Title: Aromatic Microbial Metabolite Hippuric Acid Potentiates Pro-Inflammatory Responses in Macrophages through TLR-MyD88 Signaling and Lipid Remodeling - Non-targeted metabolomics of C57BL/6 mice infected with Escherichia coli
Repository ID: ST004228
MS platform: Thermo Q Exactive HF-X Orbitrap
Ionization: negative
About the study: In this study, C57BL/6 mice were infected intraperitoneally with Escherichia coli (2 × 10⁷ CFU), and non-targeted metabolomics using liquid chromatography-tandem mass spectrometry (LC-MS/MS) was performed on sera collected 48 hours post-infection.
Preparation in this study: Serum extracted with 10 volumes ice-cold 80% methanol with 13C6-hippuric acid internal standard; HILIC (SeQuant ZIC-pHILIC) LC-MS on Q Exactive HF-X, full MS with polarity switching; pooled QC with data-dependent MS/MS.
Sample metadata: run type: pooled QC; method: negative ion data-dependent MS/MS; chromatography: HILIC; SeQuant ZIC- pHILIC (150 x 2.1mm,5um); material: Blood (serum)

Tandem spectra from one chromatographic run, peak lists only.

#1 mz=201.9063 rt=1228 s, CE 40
>20%: [116.929]
<5%: [99.926]

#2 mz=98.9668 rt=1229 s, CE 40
>20%: [53.511 57.034 67.765 73.112 73.606 80.066]

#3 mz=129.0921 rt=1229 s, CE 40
>20%: [129.092]
5-20%: [64.216 95.971 101.091 112.539]

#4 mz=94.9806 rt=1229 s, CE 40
>20%: [77.970]
<5%: [88.998]

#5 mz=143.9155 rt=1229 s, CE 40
>20%: [58.011 99.926]

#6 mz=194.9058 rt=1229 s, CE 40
>20%: [177.895 181.002]
5-20%: [117.929 125.024 135.008 153.019 160.893 178.904]
<5%: [65.998 107.013]

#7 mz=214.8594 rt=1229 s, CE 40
>20%: [114.934 116.928 197.857 214.860]
5-20%: [90.924]

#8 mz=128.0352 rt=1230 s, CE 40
>20%: [52.420 55.882 95.243 128.035]
5-20%: [73.094]

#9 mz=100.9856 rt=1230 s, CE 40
>20%: [62.706 95.558]

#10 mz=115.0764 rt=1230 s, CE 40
>20%: [99.926]
<5%: [59.486 71.578 80.930]

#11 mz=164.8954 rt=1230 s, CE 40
>20%: [121.030 149.009 164.896]
5-20%: [74.991]
<5%: [91.022 93.001 93.034 136.053 147.893 150.031]

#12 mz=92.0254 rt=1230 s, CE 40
>20%: [74.991 75.990]
5-20%: [59.967 60.967 75.994 92.022]

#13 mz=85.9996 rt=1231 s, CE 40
>20%: [86.000]
<5%: [86.025]

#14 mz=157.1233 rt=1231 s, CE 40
>20%: [102.693]

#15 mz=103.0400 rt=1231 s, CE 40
>20%: [57.034 59.572]

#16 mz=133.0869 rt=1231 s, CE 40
>20%: [69.345]

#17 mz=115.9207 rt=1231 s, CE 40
>20%: [99.926 115.921]
5-20%: [63.577 78.575]

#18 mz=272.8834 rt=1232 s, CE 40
>20%: [116.928 272.883]
5-20%: [61.988]
<5%: [99.926 236.862 254.874]

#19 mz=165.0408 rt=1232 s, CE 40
>20%: [149.010]
5-20%: [74.991 91.022 121.030 165.041]
<5%: [93.001 147.893 150.032]

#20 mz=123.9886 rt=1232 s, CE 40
>20%: [55.570 63.458 66.595]

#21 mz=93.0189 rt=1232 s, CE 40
>20%: [65.040 73.011 74.991 76.988]

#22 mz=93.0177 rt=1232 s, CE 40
>20%: [65.040 73.011 74.991 76.988]

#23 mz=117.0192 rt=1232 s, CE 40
>20%: [99.926]
<5%: [92.892]

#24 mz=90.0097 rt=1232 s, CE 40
>20%: [90.010]
<5%: [73.068]

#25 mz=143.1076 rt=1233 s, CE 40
>20%: [79.331 82.388 82.524 99.926]

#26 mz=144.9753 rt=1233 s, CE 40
>20%: [55.562 100.926 117.229 139.603]

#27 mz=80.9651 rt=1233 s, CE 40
>20%: [80.965]
5-20%: [78.959]

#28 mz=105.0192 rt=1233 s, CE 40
>20%: [54.136 59.014 76.717]

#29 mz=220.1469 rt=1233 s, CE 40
>20%: [205.123 220.147]
5-20%: [148.053]
<5%: [55.036 55.039 55.044 55.047 90.896 177.129]

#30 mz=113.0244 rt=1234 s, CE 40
>20%: [68.996]
<5%: [54.803 63.315]

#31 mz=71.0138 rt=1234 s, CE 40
>20%: [71.014]

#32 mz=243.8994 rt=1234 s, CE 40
>20%: [61.988 197.907 243.900]
<5%: [119.923 151.913]

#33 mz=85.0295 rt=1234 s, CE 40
>20%: [85.030]
5-20%: [56.709 64.345 79.691 80.113]

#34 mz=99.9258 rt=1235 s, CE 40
>20%: [99.926]
5-20%: [50.151 57.422 64.187 94.591]

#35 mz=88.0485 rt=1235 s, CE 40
>20%: [58.847 59.937 62.428 74.446 88.049]

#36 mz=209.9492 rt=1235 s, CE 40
>20%: [61.988 209.949]
5-20%: [95.880 195.017 199.236]

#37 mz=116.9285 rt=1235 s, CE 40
>20%: [100.926]
<5%: [57.556 67.294 71.301 72.975 85.760 93.466]

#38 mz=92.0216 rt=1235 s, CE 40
>20%: [74.991 75.990]
5-20%: [59.967 60.967 75.994 92.021]

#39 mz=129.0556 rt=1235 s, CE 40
>20%: [101.973 111.318 116.510 124.549]

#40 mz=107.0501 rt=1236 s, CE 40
>20%: [107.050]
5-20%: [51.442 93.804]

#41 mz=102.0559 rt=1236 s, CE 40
>20%: [61.988 73.030 97.028 100.029 102.057]

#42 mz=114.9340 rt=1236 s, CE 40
>20%: [97.931 114.934]
5-20%: [84.509 93.357]

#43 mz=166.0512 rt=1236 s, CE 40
>20%: [79.957 166.054]
<5%: [68.996 80.965 136.053 150.009]

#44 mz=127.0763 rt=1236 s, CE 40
>20%: [52.493 52.656 54.524 59.469]

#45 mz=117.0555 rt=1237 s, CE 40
>20%: [99.926]

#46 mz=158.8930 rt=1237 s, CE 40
>20%: [158.893]
5-20%: [115.076]
<5%: [97.066 141.890]

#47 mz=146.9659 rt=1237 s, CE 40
>20%: [61.988]
5-20%: [64.940 73.837 86.752 89.405]

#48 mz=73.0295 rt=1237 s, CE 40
>20%: [73.029]
<5%: [67.807]

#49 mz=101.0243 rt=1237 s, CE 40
>20%: [53.485]

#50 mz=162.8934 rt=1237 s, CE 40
>20%: [116.921 162.893]
5-20%: [133.066 145.891]
<5%: [56.995 61.988 122.967 135.045 147.030 147.081]

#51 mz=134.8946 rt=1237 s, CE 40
>20%: [134.895]
5-20%: [93.034]

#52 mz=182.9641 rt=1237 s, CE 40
>20%: [56.996 57.034 68.996 90.923 106.919 112.961 112.986 123.009 137.012 153.007]

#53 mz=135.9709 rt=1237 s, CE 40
>20%: [109.942 135.971]

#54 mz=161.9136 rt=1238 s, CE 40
>20%: [115.921]
5-20%: [161.914]
<5%: [61.988]

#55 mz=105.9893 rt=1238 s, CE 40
>20%: [59.996 78.959 92.993 97.097]

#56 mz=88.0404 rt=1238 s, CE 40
>20%: [53.288 61.720 65.185 67.456 71.690 88.040]

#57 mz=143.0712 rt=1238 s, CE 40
>20%: [78.009 79.885 111.930 112.097 132.058]

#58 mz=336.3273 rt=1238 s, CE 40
>20%: [274.881 336.328]
5-20%: [115.921 154.027 271.256 318.888]

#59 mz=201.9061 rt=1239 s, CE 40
>20%: [116.928]
<5%: [99.926]

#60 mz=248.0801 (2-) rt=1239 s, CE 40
>20%: [61.988 184.002 248.080]
5-20%: [51.204 57.522 69.326 140.579 182.635 184.505 242.554]
